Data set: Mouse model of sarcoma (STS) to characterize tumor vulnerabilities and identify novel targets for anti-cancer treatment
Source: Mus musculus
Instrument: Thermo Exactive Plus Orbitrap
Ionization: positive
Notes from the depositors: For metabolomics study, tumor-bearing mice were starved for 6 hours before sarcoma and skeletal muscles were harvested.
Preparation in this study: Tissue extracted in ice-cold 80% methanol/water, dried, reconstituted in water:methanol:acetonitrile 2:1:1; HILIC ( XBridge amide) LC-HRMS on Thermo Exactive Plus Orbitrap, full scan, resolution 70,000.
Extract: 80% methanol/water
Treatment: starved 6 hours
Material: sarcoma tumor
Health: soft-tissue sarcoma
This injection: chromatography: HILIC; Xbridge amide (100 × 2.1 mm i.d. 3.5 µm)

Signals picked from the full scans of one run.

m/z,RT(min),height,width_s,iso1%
171.077,7.54,3.5e4,10,-
97.076,7.54,3.2e4,12,-
162.149,7.54,3.1e4,7,-
85.065,7.54,2.9e4,9,-
164.082,7.54,2.9e4,5,-
145.076,7.54,2.9e4,17,-
172.097,7.54,2.7e4,9,-
99.531,7.54,2.7e4,11,-
82.065,7.54,2.3e4,7,-
328.223,7.56,5.1e5,7,16
535.165,7.56,4.5e5,5,20
127.033,7.56,4.3e5,6,-
122.027,7.56,3.3e5,8,-
259.021,7.56,3.1e5,7,-
344.091,7.56,2.9e5,5,-
457.169,7.56,2.5e5,5,-
310.114,7.56,1.7e5,6,-
246.091,7.56,1.3e5,6,-
349.099,7.56,1.3e5,6,-
221.114,7.56,1.2e5,6,-
274.092,7.56,1.1e5,6,-
148.097,7.56,1.1e5,11,-
74.060,7.56,8.1e4,16,-
292.103,7.56,8.0e4,5,-
326.066,7.56,7.7e4,6,-
255.145,7.56,7.5e4,10,-
255.108,7.56,7.1e4,7,-
127.050,7.56,6.9e4,10,-
229.089,7.56,6.9e4,7,-
191.103,7.56,6.6e4,5,-
73.076,7.56,5.9e4,7,-
177.033,7.56,5.5e4,6,-
97.991,7.56,5.3e4,7,-
162.076,7.56,5.2e4,7,-
217.118,7.56,4.1e4,10,-
260.088,7.56,4.0e4,6,-
125.071,7.56,3.8e4,8,-
100.024,7.56,3.8e4,9,-
119.083,7.56,3.0e4,7,-
145.134,7.56,3.0e4,8,-
279.159,7.56,3.0e4,13,-
147.077,7.56,2.6e4,10,-
256.093,7.58,3.1e5,6,-
288.075,7.58,3.0e5,10,-
246.145,7.58,2.7e5,8,12
231.094,7.58,2.5e5,6,-
157.061,7.58,2.3e5,11,-
247.129,7.58,2.1e5,8,-
246.038,7.58,2.0e5,6,-
229.011,7.58,1.7e5,7,-
188.128,7.58,1.4e5,13,-
213.123,7.58,1.1e5,11,-
272.126,7.58,9.4e4,6,-
239.114,7.58,8.8e4,6,-
311.125,7.58,7.9e4,5,-
784.584,7.58,6.3e4,13,59
332.075,7.58,5.7e4,5,-
130.065,7.58,5.1e4,14,-
297.145,7.58,4.8e4,5,-
219.048,7.58,4.4e4,7,-
329.006,7.58,4.3e4,14,-
276.048,7.58,4.2e4,7,-
233.113,7.58,4.2e4,7,-
222.112,7.58,3.4e4,11,-
213.160,7.58,3.3e4,10,-
836.610,7.58,3.1e4,12,-
732.553,7.58,2.8e4,11,-
190.108,7.58,2.8e4,10,-
221.020,7.58,2.7e4,10,-
253.148,7.58,2.6e4,8,-
358.197,7.58,2.6e4,5,-
304.151,7.58,2.6e4,6,-
102.066,7.58,2.5e4,6,-
333.087,7.60,3.6e5,7,-
577.159,7.60,3.3e5,5,-
196.097,7.60,3.3e5,6,-
154.017,7.60,2.4e5,5,-
270.064,7.60,2.3e5,6,-
74.071,7.60,2.0e5,8,-
84.044,7.60,1.9e5,7,-
565.138,7.60,1.3e5,6,-
255.065,7.60,1.2e5,5,-
386.027,7.60,1.2e5,6,-
430.061,7.60,7.1e4,4,-
786.599,7.60,7.1e4,12,35
240.098,7.60,6.8e4,7,-
465.150,7.60,6.3e4,5,-
258.110,7.60,6.0e4,8,-
371.316,7.60,6.0e4,19,-
759.572,7.60,5.7e4,11,-
226.083,7.60,5.2e4,5,-
176.092,7.60,5.0e4,5,-
703.574,7.60,4.4e4,6,-
106.086,7.60,3.5e4,7,-
101.060,7.60,2.3e4,11,-
138.055,7.62,3.5e5,6,-
195.003,7.62,3.4e5,6,-
251.070,7.62,2.9e5,6,-
227.139,7.62,1.7e5,7,-
87.016,7.62,1.4e5,7,-
180.069,7.62,1.2e5,6,-
762.591,7.62,1.1e5,12,-
146.093,7.62,9.6e4,11,-
75.044,7.62,8.4e4,5,-
95.060,7.62,7.0e4,6,-
175.108,7.62,7.0e4,10,-
338.066,7.62,5.9e4,5,-
235.170,7.62,5.8e4,25,-
349.117,7.62,5.0e4,5,-
310.176,7.62,4.6e4,6,-
246.170,7.62,4.0e4,14,-
83.060,7.62,3.9e4,11,-
194.103,7.62,3.5e4,6,-
392.288,7.62,3.2e4,19,-
178.036,7.62,3.1e4,10,-
171.005,7.64,4.6e5,6,-
290.087,7.64,2.4e5,6,-
186.076,7.64,2.3e5,5,-
252.144,7.64,2.2e5,13,-
207.098,7.64,1.6e5,5,-
140.011,7.64,1.5e5,6,-
155.010,7.64,1.2e5,6,-
177.087,7.64,1.1e5,6,-
100.988,7.64,1.0e5,6,-
810.601,7.64,1.0e5,13,-
267.134,7.64,9.8e4,5,-
298.097,7.64,9.4e4,14,-
232.129,7.64,6.7e4,5,-
174.087,7.64,6.7e4,8,-
806.570,7.64,6.3e4,14,40
96.044,7.64,6.2e4,7,-
89.073,7.64,5.9e4,5,-
184.074,7.64,5.2e4,10,-
137.059,7.64,3.9e4,6,-
92.016,7.66,5.3e5,6,-
149.058,7.66,4.3e5,5,-
162.022,7.66,3.9e5,5,-
247.094,7.66,3.4e5,11,-
326.108,7.66,3.3e5,6,-
166.086,7.66,3.1e5,6,-
129.066,7.66,2.9e5,3,-
320.074,7.66,2.7e5,6,-
290.081,7.66,2.5e5,5,-
131.034,7.66,2.5e5,5,-
85.028,7.66,2.4e5,6,-
77.022,7.66,2.3e5,6,-
245.059,7.66,2.0e5,5,-
236.149,7.66,2.0e5,13,-
211.057,7.66,1.7e5,5,-
346.047,7.66,1.7e5,5,-
291.065,7.66,1.7e5,5,-
100.076,7.66,1.6e5,6,-
497.057,7.66,1.2e5,5,-
114.055,7.66,1.2e5,13,-
227.034,7.66,1.1e5,5,-
172.119,7.66,9.2e4,5,-
189.087,7.66,7.7e4,6,-
88.022,7.66,7.1e4,6,-
76.019,7.66,5.6e4,5,-
568.138,7.67,1.8e5,6,-
414.091,7.69,4.1e5,3,-
315.059,7.69,2.9e5,5,-
241.130,7.69,2.7e5,5,-
119.035,7.69,2.5e5,6,-
387.011,7.69,2.3e5,5,-
110.035,7.69,2.2e5,5,-
87.262,7.69,1.8e5,5,-
231.027,7.69,8.0e4,5,-
86.060,7.71,5.3e5,7,-
213.016,7.71,4.8e5,7,-
439.161,7.71,4.3e5,5,-
405.010,7.71,4.1e5,6,-
140.995,7.71,3.7e5,5,-
116.034,7.71,3.0e5,5,-
222.001,7.71,1.2e5,3,-
97.026,7.71,1.1e5,5,-
162.076,7.73,5.3e5,6,-
479.141,7.73,5.2e5,6,-
144.066,7.73,2.6e5,3,-
92.059,7.73,2.4e5,6,-
212.034,7.73,7.0e4,6,-
87.055,7.75,4.4e5,7,-
177.033,7.75,3.6e5,7,-
268.001,7.75,7.4e4,7,-
578.416,7.77,4.5e5,8,24
285.129,7.77,4.2e5,6,-
885.400,7.77,3.1e5,5,-
721.239,7.77,2.5e5,5,-
72.054,7.77,1.1e5,6,-
91.052,7.77,7.5e4,11,-
71.065,7.77,6.2e4,9,-
306.076,7.79,4.5e5,6,-
495.136,7.79,4.4e5,6,-
230.045,7.79,2.2e5,8,-
116.011,7.81,2.9e5,6,-
235.092,7.81,1.6e5,6,-
81.034,7.83,3.2e5,8,-
103.039,7.83,3.1e5,6,-
367.150,7.83,2.5e5,6,-
233.132,7.83,2.1e5,7,-
